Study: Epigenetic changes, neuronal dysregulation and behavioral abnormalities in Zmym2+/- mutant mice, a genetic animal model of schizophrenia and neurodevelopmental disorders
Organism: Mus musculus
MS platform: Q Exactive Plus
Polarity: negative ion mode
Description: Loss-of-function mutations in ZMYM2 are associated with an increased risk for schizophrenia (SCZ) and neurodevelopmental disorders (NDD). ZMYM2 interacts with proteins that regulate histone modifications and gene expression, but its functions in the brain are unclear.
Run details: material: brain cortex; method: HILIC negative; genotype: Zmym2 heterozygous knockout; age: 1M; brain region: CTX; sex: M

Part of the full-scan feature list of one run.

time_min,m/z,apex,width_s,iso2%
0.36,101.036,6.4e5,1,-
0.36,85.041,4.0e5,1,-
0.36,115.921,3.2e5,25,-
0.36,88.041,2.6e5,1,-
0.36,112.016,2.4e5,1,-
0.36,99.020,1.9e5,1,-
0.36,145.062,1.5e5,1,-
0.36,127.026,1.5e5,1,-
0.36,84.020,1.5e5,1,-
0.36,77.970,2.3e5,1,-
0.36,123.057,2.2e5,1,-
0.36,95.997,1.9e5,1,-
0.36,121.030,1.1e5,9,-
0.36,158.057,1.1e5,2,-
0.37,73.030,2.4e5,1,-
0.37,119.017,6.8e5,24,-
0.37,77.970,3.4e5,4,-
0.37,78.967,2.3e5,4,-
0.37,109.996,2.2e5,6,-
0.37,91.985,1.2e5,9,-
0.37,155.010,1.0e6,8,-
0.37,116.929,5.1e5,11,-
0.37,194.940,1.2e5,19,-
0.37,99.007,1.2e5,2,-
0.37,182.012,1.1e5,3,-
0.38,97.988,8.9e5,2,-
0.38,123.057,2.8e5,1,-
0.39,126.003,1.1e5,4,-
0.39,100.934,4.0e5,6,-
0.39,73.030,2.5e5,2,-
0.40,95.997,3.1e5,3,-
0.40,136.937,2.0e5,3,-
0.40,182.012,1.1e5,7,-
0.41,123.012,1.2e6,4,-
0.41,182.979,4.7e5,41,-
0.41,184.025,1.2e5,6,-
0.41,97.988,8.6e5,3,-
0.41,215.005,1.3e5,41,-
0.41,174.059,1.2e5,8,-
0.42,78.967,1.6e5,8,-
0.42,73.030,2.3e5,2,-
0.43,119.947,2.7e5,38,-
0.43,176.984,1.4e5,35,-
0.43,202.986,1.4e5,42,-
0.44,95.997,2.8e5,2,-
0.45,123.056,2.6e5,1,-
0.45,127.015,1.1e5,24,-
0.46,94.981,1.3e6,2,-
0.46,169.963,4.6e5,42,-
0.46,77.970,2.2e5,5,-
0.47,123.057,3.0e5,2,-
0.47,136.937,1.6e5,7,-
0.48,92.928,1.0e5,7,-
0.48,94.981,1.3e6,4,-
0.48,100.934,3.6e5,4,-
0.48,73.030,2.8e5,4,-
0.49,134.000,2.7e5,8,-
0.49,95.997,3.0e5,3,-
0.49,170.960,2.9e5,25,-
0.49,201.989,1.7e5,41,-
0.50,97.988,9.1e5,11,-
0.50,123.012,9.0e5,2,-
0.51,121.944,1.1e5,12,-
0.52,77.970,1.9e5,15,-
0.53,257.047,1.4e5,41,-
0.55,105.046,1.3e5,45,-
0.56,100.934,3.3e5,2,-
0.56,123.057,2.8e5,3,-
0.57,95.997,3.5e5,3,-
0.57,136.937,1.8e5,5,-
0.57,73.030,2.7e5,5,-
0.59,100.934,3.1e5,2,-
0.60,95.997,2.9e5,2,-
0.60,98.025,1.0e5,21,-
0.60,123.012,6.8e5,3,-
0.60,123.056,2.9e5,2,-
0.60,175.035,1.1e5,19,-
0.61,299.063,2.2e5,44,-
0.61,100.934,2.8e5,2,-
0.61,73.030,2.7e5,4,-
0.62,267.036,2.2e5,40,-
0.62,136.937,1.5e5,1,-
0.62,94.981,1.1e6,4,-
0.62,78.967,1.4e5,7,-
0.63,113.022,1.8e5,41,-
0.63,95.997,3.1e5,2,-
0.64,141.017,1.2e6,18,-
0.65,123.057,2.8e5,3,-
0.65,100.934,2.8e5,3,-
0.65,126.003,1.1e5,17,-
0.65,155.947,8.7e5,42,-
0.66,123.012,6.5e5,2,-
0.67,123.057,2.7e5,3,-
0.67,73.030,2.5e5,3,-
0.67,136.937,1.6e5,3,-
0.68,95.997,2.8e5,5,-
0.68,143.992,1.9e5,37,-
0.69,358.947,1.1e5,36,-
0.71,100.934,2.9e5,3,-
0.71,182.012,1.1e5,16,-
0.72,134.000,2.4e5,33,-
0.72,123.012,6.4e5,3,-
0.72,253.021,3.5e5,42,-
0.73,94.981,1.1e6,4,-
0.73,155.010,1.0e6,19,-
0.73,285.047,6.4e5,42,-
0.73,95.997,3.2e5,3,-
0.73,100.934,3.0e5,3,-
0.73,123.057,2.9e5,1,-
0.73,97.988,8.6e5,4,-
0.73,136.937,1.5e5,5,-
0.73,78.967,1.2e5,7,-
0.73,156.952,1.2e5,41,-
0.74,123.057,3.2e5,3,-
0.75,123.012,5.5e5,2,-
0.76,73.030,2.7e5,9,-
0.76,292.892,2.1e5,41,-
0.76,174.059,1.2e5,21,-
0.78,92.928,1.1e5,23,-
0.78,204.971,1.5e5,40,-
0.79,95.997,3.1e5,3,-
0.79,100.934,2.8e5,2,-
0.79,123.057,2.6e5,2,-
0.79,254.961,1.7e5,40,-
0.79,99.006,2.0e5,23,-
0.79,77.970,1.6e5,20,-
0.80,232.925,8.4e5,41,-
0.80,173.958,6.0e5,42,-
0.80,78.967,1.2e5,14,-
0.81,100.934,2.9e5,3,-
0.82,94.981,9.6e5,1,-
0.82,174.955,4.4e5,42,-
0.82,188.971,4.4e5,42,-
0.83,95.997,2.8e5,2,-
0.84,123.057,2.6e5,2,-
0.85,136.937,1.6e5,9,-
0.85,73.030,2.7e5,9,-
0.86,170.960,2.9e5,16,-
0.86,123.056,2.6e5,1,-
0.88,123.057,2.8e5,1,-
0.88,95.997,2.6e5,1,-
0.88,116.973,1.8e5,38,-
0.88,233.925,1.4e5,41,-
0.88,155.010,1.0e6,7,-
0.89,95.997,2.8e5,1,-
0.89,109.996,1.1e5,18,-
0.89,75.009,1.1e5,11,-
0.91,123.012,6.4e5,1,-
0.91,156.944,6.0e5,41,-
0.91,100.934,3.1e5,4,-
0.91,95.997,2.9e5,1,-
0.92,123.057,2.9e5,5,-
0.92,136.937,1.5e5,3,-
0.92,182.013,1.0e5,4,-
0.93,94.981,1.0e6,9,-
0.93,97.988,9.5e5,11,-
0.93,123.012,5.1e5,1,-
0.93,149.995,1.6e5,76,-
0.93,126.003,1.1e5,18,-
0.93,187.973,5.6e5,42,-
0.94,246.941,3.0e5,41,-
0.94,276.943,1.5e5,40,-
0.94,182.029,1.1e5,62,-
0.95,130.087,1.4e5,37,-
0.96,127.015,1.3e5,34,-
0.96,123.012,5.1e5,3,-
0.96,100.934,3.2e5,5,-
0.96,136.937,1.5e5,5,-
0.98,97.988,9.4e5,7,-
0.98,123.056,2.7e5,2,-
0.99,283.265,6.5e5,17,-
0.99,185.061,1.1e5,2,-
0.99,675.524,1.6e5,4,-
0.99,94.981,8.0e5,4,-
0.99,703.555,4.6e5,4,16
0.99,130.087,1.4e5,2,-
1.00,95.997,2.9e5,2,-
1.01,73.030,2.5e5,2,-
1.01,701.540,1.8e5,4,-
1.02,165.041,1.2e5,5,-
1.02,307.192,1.3e5,3,-
1.03,625.519,5.4e5,3,-
1.03,318.905,1.7e5,10,-
1.03,157.124,1.5e5,7,-
1.03,316.908,1.3e5,9,-
1.03,215.093,1.0e5,7,-
1.03,123.012,3.4e5,6,-
1.04,627.535,4.9e5,3,7
1.04,95.997,2.9e5,2,-
1.04,600.515,1.3e5,2,-
1.04,598.498,1.2e5,3,-
1.04,223.029,2.0e5,9,-
1.05,281.108,4.3e5,2,-
1.05,251.098,3.3e5,2,-
1.05,73.030,2.5e5,2,-
1.05,263.098,2.1e5,2,-
1.05,233.087,1.7e5,2,-
1.06,543.297,2.4e5,8,-
1.06,322.276,1.5e5,2,-
1.06,563.354,1.5e5,2,-
1.06,370.276,1.2e5,5,-
1.06,285.223,1.0e6,3,3
1.06,90.986,8.0e5,3,-
1.06,562.522,7.5e5,8,-
1.06,94.981,7.3e5,3,-
1.06,437.292,6.8e5,7,-
1.06,303.233,6.6e5,4,-
1.06,564.538,6.2e5,9,10
1.06,324.291,5.6e5,3,-
1.06,298.276,3.9e5,2,-
1.06,277.123,3.0e5,5,-
1.06,384.313,2.6e5,5,-
1.06,281.249,2.4e5,16,-
1.06,309.223,1.7e5,4,-
1.06,417.323,1.3e5,6,-
1.06,296.260,1.3e5,2,-
1.06,284.268,1.3e5,16,-
1.06,358.297,1.2e5,5,-
1.06,265.254,1.2e5,1,-
1.06,430.297,1.2e5,5,-
1.06,389.292,1.1e5,4,-
1.06,626.566,1.1e5,7,-
1.07,235.122,1.9e5,6,-
1.07,622.544,1.1e6,10,-
1.07,208.069,2.7e5,23,-
1.07,228.161,1.4e5,12,-
1.08,624.560,1.1e6,9,-
1.08,209.067,2.3e5,16,-
1.09,123.057,2.9e5,7,-
1.09,461.292,1.6e5,9,-
1.09,99.045,1.2e5,11,-
1.09,119.017,7.9e5,32,-
1.09,242.177,4.9e5,13,-
1.09,623.548,4.8e5,9,-
1.10,221.155,4.9e5,11,-
1.10,208.073,4.4e5,54,-
1.10,73.030,2.6e5,5,-
1.10,301.167,1.4e5,9,-
1.10,97.988,8.3e5,3,-
1.10,202.055,1.4e5,56,-
1.10,223.134,1.2e5,9,-
1.11,193.054,5.3e5,54,-
1.11,217.003,2.4e5,12,-
1.11,433.297,2.1e5,10,-
1.11,174.059,2.0e5,11,-
1.11,176.043,9.6e5,57,-
1.11,293.176,7.7e5,13,-
1.11,95.997,2.8e5,5,-
1.11,122.976,1.3e5,33,-
1.12,236.106,3.2e5,12,-
1.12,129.061,4.4e5,1,-
1.12,416.271,1.0e5,12,-
1.14,127.004,1.1e5,2,-
1.14,129.019,1.7e5,1,-
1.15,175.051,1.5e5,12,-
1.15,227.202,1.3e5,46,-
1.16,127.004,2.1e5,1,-
1.16,95.997,3.0e5,3,-
1.17,94.981,5.8e5,4,-
1.17,109.052,1.2e5,14,-
1.17,405.229,2.7e5,10,-
1.17,123.057,2.3e5,6,-
1.18,128.055,4.4e5,2,-
1.19,115.004,8.6e5,5,-
1.19,73.030,3.0e5,5,-
1.19,175.035,1.2e5,4,-
1.19,116.072,1.1e5,78,-
1.20,130.064,8.2e5,3,-
1.20,127.004,2.8e5,3,-
1.20,191.108,1.2e5,12,-
1.20,129.056,1.1e5,3,-
1.20,129.020,8.1e5,3,-
1.20,125.036,2.7e5,4,-
1.20,89.024,5.3e5,34,-
1.20,128.055,5.2e5,2,-
1.21,175.051,1.5e5,5,-
1.21,76.970,1.3e6,2,-
1.21,98.025,1.3e5,14,-
1.22,129.056,1.2e5,3,-
1.22,130.064,7.9e5,2,-
1.22,75.009,1.8e5,8,-
1.23,129.020,8.2e5,1,-
1.24,129.056,1.1e5,3,-
1.24,146.025,1.1e5,14,-
1.24,182.013,1.0e5,17,-
1.24,97.988,8.7e5,4,-
1.25,100.934,3.1e5,1,-
1.25,123.057,2.1e5,3,-
1.25,144.046,5.7e5,12,-
1.25,95.997,2.9e5,2,-
1.26,151.051,3.1e5,12,-
1.26,134.047,2.7e5,3,-
1.26,175.051,1.3e5,4,-
1.27,76.970,1.3e6,4,-
1.27,125.036,3.3e5,4,-
1.27,95.997,3.2e5,2,-
1.27,130.064,8.6e5,3,-
1.27,111.020,6.7e5,2,-
1.28,89.024,5.9e5,4,-
1.28,129.056,1.0e5,4,-
1.28,111.020,1.1e6,1,-
1.28,73.030,3.3e5,4,-
1.28,75.009,2.3e5,2,-
1.29,72.993,1.1e5,6,-
1.29,94.981,5.7e5,7,-
1.29,90.986,4.8e5,8,-
1.29,121.041,2.1e5,7,-
1.29,123.057,2.0e5,1,-
1.30,111.020,1.4e6,1,-
1.30,97.988,8.7e5,1,-
1.30,117.019,1.2e5,9,-
1.30,89.024,6.2e5,2,-
1.30,87.009,5.5e5,9,-
1.30,125.036,3.8e5,2,-
1.30,194.057,2.9e5,12,-
1.30,98.025,1.1e5,19,-
1.31,133.051,1.8e5,8,-
1.31,72.993,1.7e5,3,-
1.32,87.009,6.2e5,6,-
1.32,146.018,2.8e5,12,-
1.32,97.988,7.9e5,2,-
1.32,71.014,6.9e5,6,-
1.32,127.004,4.2e5,11,-
1.32,112.052,4.0e5,8,-
1.33,75.009,2.9e5,3,-
1.34,85.030,4.5e5,7,-
1.34,142.999,2.4e5,11,-
1.35,128.055,1.2e6,7,-
1.35,130.058,2.6e5,4,-
1.35,97.988,8.7e5,2,-
1.35,89.024,6.5e5,3,-
1.35,73.030,3.6e5,4,-
1.35,95.997,3.0e5,7,-
1.35,173.009,2.5e5,11,-
1.35,72.993,1.9e5,3,-
1.35,165.056,1.7e5,9,-
1.36,71.014,9.3e5,3,-
1.36,83.014,4.9e5,12,-
1.36,125.036,3.8e5,5,-
1.36,108.996,1.1e6,9,-
1.36,99.009,1.0e6,8,-
1.36,111.009,6.7e5,11,-
1.36,85.030,5.2e5,1,-
1.36,123.056,1.8e5,2,-
1.36,135.057,1.0e5,8,-
1.37,101.024,4.3e5,6,-
1.37,143.035,1.6e5,11,-
1.37,150.032,1.4e5,8,-
1.38,100.934,2.8e5,4,-
1.38,76.970,1.4e6,2,-
1.38,73.030,3.5e5,2,-
1.38,97.988,8.6e5,2,-
1.38,85.030,5.7e5,1,-
1.38,94.981,5.5e5,9,-
1.38,205.036,4.4e5,11,-
1.38,75.009,3.0e5,4,-
1.38,133.014,1.5e5,11,-
1.39,73.030,4.0e5,2,-
1.40,85.030,5.6e5,1,-
1.40,130.023,1.4e5,11,-
1.41,89.024,7.3e5,3,-
1.42,76.970,1.3e6,2,-
1.42,97.988,8.6e5,3,-
1.42,232.925,4.3e5,24,-
1.42,113.024,3.2e5,5,-
1.42,246.941,1.4e5,27,-
1.42,122.976,1.1e5,10,-
1.43,72.993,1.1e5,4,-
1.43,134.047,1.1e6,5,-
1.43,71.014,8.5e5,1,-
1.43,85.030,7.1e5,4,-
1.43,95.997,2.9e5,2,-
1.43,123.056,1.5e5,3,-
1.44,112.052,9.7e5,4,-
1.44,184.062,1.7e5,8,-
1.44,135.066,1.3e5,11,-
1.44,75.009,2.6e5,8,-
1.45,71.014,8.3e5,2,-
1.45,73.030,3.4e5,3,-
1.45,97.988,8.3e5,1,-
1.45,208.098,2.8e5,6,-
1.46,134.047,1.2e6,3,-
1.46,113.024,5.3e5,3,-
1.46,101.024,5.0e5,7,-
1.46,95.997,2.8e5,2,-
1.46,100.934,2.6e5,14,-
1.46,193.072,2.6e5,16,-
1.46,227.068,8.7e5,9,-
1.46,296.083,2.4e5,8,-
1.47,89.024,8.4e5,4,-
1.47,245.078,5.5e5,12,-
1.47,112.017,1.9e5,2,-
1.47,132.050,1.3e5,9,-
1.47,112.052,1.1e6,2,-
1.47,97.988,8.5e5,2,-
1.47,95.997,3.0e5,1,-
1.47,111.015,1.7e5,9,-
1.48,146.966,6.6e5,18,-
1.48,228.071,1.0e5,8,-
1.49,73.030,3.6e5,5,-
